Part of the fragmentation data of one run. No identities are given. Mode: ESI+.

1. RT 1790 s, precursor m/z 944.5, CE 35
M/Z  Intensity (%)
764.3  100
856.0  26
868.1  46
913.6  63

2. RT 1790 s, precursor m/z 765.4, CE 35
M/Z  Intensity (%)
274.1  21
412.9  5
423.5  32
453.5  9
481.2  17
508.9  9
543.0  32
560.0  13
561.4  28
603.1  24
609.2  38
632.3  21
643.8  10
688.2  17
715.6  35
731.4  95
733.2  23
747.2  72
751.3  100

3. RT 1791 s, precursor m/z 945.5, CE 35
M/Z  Intensity (%)
383.2  100
488.2  25
559.4  53
621.5  29
669.4  24
707.2  9
765.5  21
783.1  15
846.5  11
856.3  69
862.8  94
886.0  19
925.5  45
927.8  11

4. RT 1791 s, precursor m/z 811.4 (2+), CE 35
M/Z  Intensity (%)
308.2  2
666.1  11
666.8  3
671.1  2
679.8  13
680.5  54
722.8  12
723.4  4
728.0  6
736.8  100
737.4  26
788.6  28
789.7  2
793.6  9
794.6  3
802.0  3
957.9  2
994.6  2
995.6  3
1065.5  4
1066.5  7
1067.4  4
1164.5  9
1165.5  13
1166.7  4
1221.6  2
1222.5  11
1223.6  2

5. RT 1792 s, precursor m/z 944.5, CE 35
M/Z  Intensity (%)
493.7  35
506.2  20
527.3  97
532.5  39
801.3  49
848.1  65
924.1  100

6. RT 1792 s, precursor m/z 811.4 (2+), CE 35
M/Z  Intensity (%)
308.2  3
309.3  1
439.3  1
665.8  3
666.6  9
680.2  44
681.0  12
722.7  11
723.6  3
728.2  6
729.1  1
736.9  100
737.9  4
781.2  1
788.4  19
793.6  10
794.5  2
994.5  3
995.5  4
1065.5  3
1066.4  6
1067.5  2
1164.7  8
1165.6  16
1166.6  4
1221.5  3
1222.5  7
1223.6  2

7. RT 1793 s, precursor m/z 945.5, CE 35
M/Z  Intensity (%)
475.6  60
762.1  36
764.3  81
783.5  47
790.9  100
903.1  38
917.3  28
927.8  38

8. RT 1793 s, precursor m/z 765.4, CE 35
M/Z  Intensity (%)
308.3  9
473.2  20
505.0  27
522.4  23
603.3  36
610.8  92
673.4  36
706.1  34
728.8  42
733.5  68
737.2  69
747.2  100

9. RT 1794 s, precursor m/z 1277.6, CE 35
M/Z  Intensity (%)
896.0  67
1063.8  100

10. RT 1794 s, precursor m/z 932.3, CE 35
M/Z  Intensity (%)
489.1  11
600.4  9
771.1  11
790.0  10
790.7  11
798.9  13
823.7  10
837.3  28
842.6  10
860.1  20
861.2  27
866.1  9
880.5  14
885.4  10
898.7  100
899.6  35
911.9  20

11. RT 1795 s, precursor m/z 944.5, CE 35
M/Z  Intensity (%)
469.1  52
637.1  61
658.4  45
699.7  46
816.3  31
890.4  100

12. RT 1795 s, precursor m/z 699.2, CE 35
M/Z  Intensity (%)
243.1  1
260.2  5
270.9  1
289.1  1
297.2  2
299.1  3
314.2  6
317.0  1
331.1  5
332.0  4
335.0  3
347.1  100
353.0  16

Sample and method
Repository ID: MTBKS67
